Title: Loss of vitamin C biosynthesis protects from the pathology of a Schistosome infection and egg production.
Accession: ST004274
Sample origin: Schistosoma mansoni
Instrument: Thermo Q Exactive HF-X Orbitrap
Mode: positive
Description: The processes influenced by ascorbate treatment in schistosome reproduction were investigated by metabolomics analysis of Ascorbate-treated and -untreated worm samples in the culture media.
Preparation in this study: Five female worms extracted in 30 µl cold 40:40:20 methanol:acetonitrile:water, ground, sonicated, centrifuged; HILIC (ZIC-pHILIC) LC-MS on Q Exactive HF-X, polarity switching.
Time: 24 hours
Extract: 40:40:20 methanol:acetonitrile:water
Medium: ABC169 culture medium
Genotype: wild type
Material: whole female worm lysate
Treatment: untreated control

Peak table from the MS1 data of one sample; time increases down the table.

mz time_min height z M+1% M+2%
262.887 10.54 3.5e5 - - -
212.101 10.54 2.2e5 - - -
245.076 10.54 2.1e5 - - -
285.068 10.54 1.8e5 - - -
414.783 10.54 1.2e5 - - -
207.017 10.54 9.9e4 - - -
265.130 10.54 7.5e4 - - -
431.085 10.54 6.6e4 - - -
819.551 10.54 5.7e4 - - -
628.064 10.56 1.3e5 - - -
382.836 10.56 9.8e4 - - -
134.044 10.56 7.9e4 - - -
315.079 10.58 4.9e5 - - -
180.894 10.58 1.6e5 - - -
156.072 10.58 1.3e5 - - -
923.215 10.58 9.0e4 - - -
354.284 10.58 8.7e4 - - -
129.102 10.58 8.2e4 - - -
910.713 10.58 8.0e4 - - -
105.074 10.58 7.2e4 - - -
121.064 10.58 6.7e4 - - -
204.086 10.58 6.3e4 - - -
249.071 10.59 3.8e5 - - -
164.920 10.59 2.0e5 - - -
819.244 10.59 1.6e5 - - -
744.949 10.59 1.5e5 - - -
178.122 10.59 1.1e5 - - -
248.058 10.59 9.9e4 - - -
271.053 10.59 9.3e4 - - -
204.994 10.59 9.1e4 - - -
868.136 10.59 8.1e4 - - -
225.042 10.59 8.1e4 - - -
199.107 10.59 6.8e4 - - -
819.344 10.61 2.4e5 - - -
744.768 10.61 1.9e5 - - -
744.678 10.61 1.8e5 - - -
458.345 10.61 1.7e5 - - -
909.826 10.61 1.3e5 - - -
178.058 10.61 9.2e4 - - -
910.158 10.61 9.2e4 - - -
